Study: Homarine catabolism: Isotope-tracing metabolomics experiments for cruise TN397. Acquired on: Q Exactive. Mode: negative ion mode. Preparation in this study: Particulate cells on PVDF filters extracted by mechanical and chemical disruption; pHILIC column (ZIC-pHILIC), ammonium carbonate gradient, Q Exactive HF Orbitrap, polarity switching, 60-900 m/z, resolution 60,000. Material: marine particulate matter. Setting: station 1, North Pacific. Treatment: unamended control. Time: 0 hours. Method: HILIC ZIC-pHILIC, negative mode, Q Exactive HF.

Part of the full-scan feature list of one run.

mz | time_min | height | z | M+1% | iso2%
179.0569 | 15.75 | 9.3e4 | - | - | -
172.0510 | 15.75 | 5.1e4 | - | - | -
127.0140 | 15.75 | 4.4e4 | - | - | -
158.0545 | 15.75 | 4.3e4 | - | - | -
183.0671 | 15.76 | 1.1e5 | - | - | -
141.0661 | 15.76 | 5.9e4 | - | - | -
121.0591 | 15.76 | 5.7e4 | - | - | -
192.9099 | 15.76 | 5.7e4 | - | - | -
211.0736 | 15.76 | 4.9e4 | - | - | -
229.0845 | 15.76 | 4.8e4 | - | - | -
114.0186 | 15.78 | 1.8e5 | - | - | -
98.0349 | 15.78 | 1.5e5 | - | - | -
96.9763 | 15.78 | 1.1e5 | - | - | -
93.0447 | 15.78 | 8.9e4 | - | - | -
152.0458 | 15.79 | 1.7e5 | - | - | -
135.0667 | 15.79 | 1.2e5 | - | - | -
133.0591 | 15.79 | 1.1e5 | - | - | -
180.0773 | 15.79 | 6.9e4 | - | - | -
141.0297 | 15.79 | 6.4e4 | - | - | -
172.9574 | 15.81 | 6.1e4 | - | - | -
100.9982 | 15.81 | 4.7e4 | - | - | -
172.0703 | 15.81 | 4.5e4 | - | - | -
80.9157 | 15.82 | 1.4e5 | - | - | -
168.0773 | 15.82 | 4.6e4 | - | - | -
210.9080 | 15.84 | 7.7e4 | - | - | -
85.0032 | 15.84 | 6.4e4 | - | - | -
99.0553 | 15.84 | 5.9e4 | - | - | -
182.0565 | 15.84 | 5.8e4 | - | - | -
216.9092 | 15.84 | 4.4e4 | - | - | -
242.1049 | 15.84 | 4.4e4 | - | - | -
61.0173 | 15.86 | 4.3e5 | - | - | -
119.0241 | 15.86 | 2.4e5 | - | - | -
200.0574 | 15.86 | 7.3e4 | - | - | -
185.0464 | 15.86 | 5.6e4 | - | - | -
238.8701 | 15.86 | 5.3e4 | - | - | -
164.0653 | 15.86 | 5.2e4 | - | - | -
182.0466 | 15.86 | 4.8e4 | - | - | -
190.0618 | 15.86 | 4.7e4 | - | - | -
232.0841 | 15.86 | 4.7e4 | - | - | -
186.0780 | 15.87 | 2.6e5 | - | - | -
61.0270 | 15.87 | 8.5e4 | - | - | -
225.0893 | 15.87 | 8.0e4 | - | - | -
158.0352 | 15.87 | 7.9e4 | - | - | -
148.0621 | 15.87 | 7.1e4 | - | - | -
115.0042 | 15.87 | 4.5e4 | - | - | -
135.0385 | 15.89 | 4.9e4 | - | - | -
386.0340 | 15.89 | 4.8e4 | - | - | -
97.9584 | 15.89 | 4.5e4 | - | - | -
194.9303 | 15.90 | 6.4e4 | - | - | -
116.9275 | 15.92 | 3.2e5 | - | - | -
99.0077 | 15.93 | 5.0e4 | - | - | -
228.0699 | 15.93 | 5.0e4 | - | - | -
61.0048 | 15.95 | 6.7e4 | - | - | -
240.8709 | 15.95 | 5.6e4 | - | - | -
61.0102 | 15.95 | 4.5e4 | - | - | -
119.0605 | 15.97 | 1.2e5 | - | - | -
147.0556 | 15.97 | 7.7e4 | - | - | -
97.0032 | 15.97 | 6.3e4 | - | - | -
149.0348 | 15.97 | 5.8e4 | - | - | -
90.0086 | 15.98 | 5.4e5 | - | - | -
134.0714 | 15.98 | 1.7e5 | - | - | -
202.0731 | 15.98 | 1.4e5 | - | - | -
135.0303 | 15.98 | 1.2e5 | - | - | -
107.0369 | 15.98 | 1.1e5 | - | - | -
135.0667 | 15.98 | 1.1e5 | - | - | -
92.0324 | 15.98 | 1.1e5 | - | - | -
151.0617 | 15.98 | 1.0e5 | - | - | -
100.0029 | 15.98 | 9.9e4 | - | - | -
179.0569 | 15.98 | 9.2e4 | - | - | -
61.0043 | 15.98 | 8.0e4 | - | - | -
213.0891 | 15.98 | 7.8e4 | - | - | -
96.0444 | 15.98 | 5.4e4 | - | - | -
115.0053 | 15.98 | 5.3e4 | - | - | -
118.0037 | 15.98 | 5.1e4 | - | - | -
96.0193 | 15.98 | 5.1e4 | - | - | -
207.0884 | 15.98 | 4.8e4 | - | - | -
124.0587 | 15.98 | 4.7e4 | - | - | -
114.0550 | 15.98 | 4.6e4 | - | - | -
61.0270 | 16.00 | 7.6e4 | - | - | -
119.0354 | 16.00 | 6.0e4 | - | - | -
240.0890 | 16.00 | 4.6e4 | - | - | -
61.0012 | 16.01 | 3.7e5 | - | - | -
137.0540 | 16.01 | 5.8e4 | - | - | -
146.0464 | 16.01 | 5.7e4 | - | - | -
125.0711 | 16.01 | 5.6e4 | - | - | -
99.0553 | 16.01 | 4.5e4 | - | - | -
255.2333 | 16.05 | 1.5e5 | - | - | -
137.0711 | 16.05 | 5.2e4 | - | - | -
86.0236 | 16.06 | 5.5e5 | - | - | -
107.0240 | 16.06 | 5.4e5 | 1 | 12 | -
93.0083 | 16.06 | 5.1e5 | - | - | -
171.0670 | 16.06 | 4.7e5 | 1 | 10 | -
111.0553 | 16.06 | 4.4e5 | - | - | -
162.0666 | 16.06 | 4.4e5 | 1 | 8 | 13
175.0619 | 16.06 | 4.3e5 | - | - | -
108.0193 | 16.06 | 4.1e5 | - | - | -
186.0780 | 16.06 | 4.1e5 | 1 | 11 | -
147.0668 | 16.06 | 3.8e5 | - | - | -
99.0189 | 16.06 | 3.7e5 | - | - | -
121.0397 | 16.06 | 3.6e5 | - | - | -
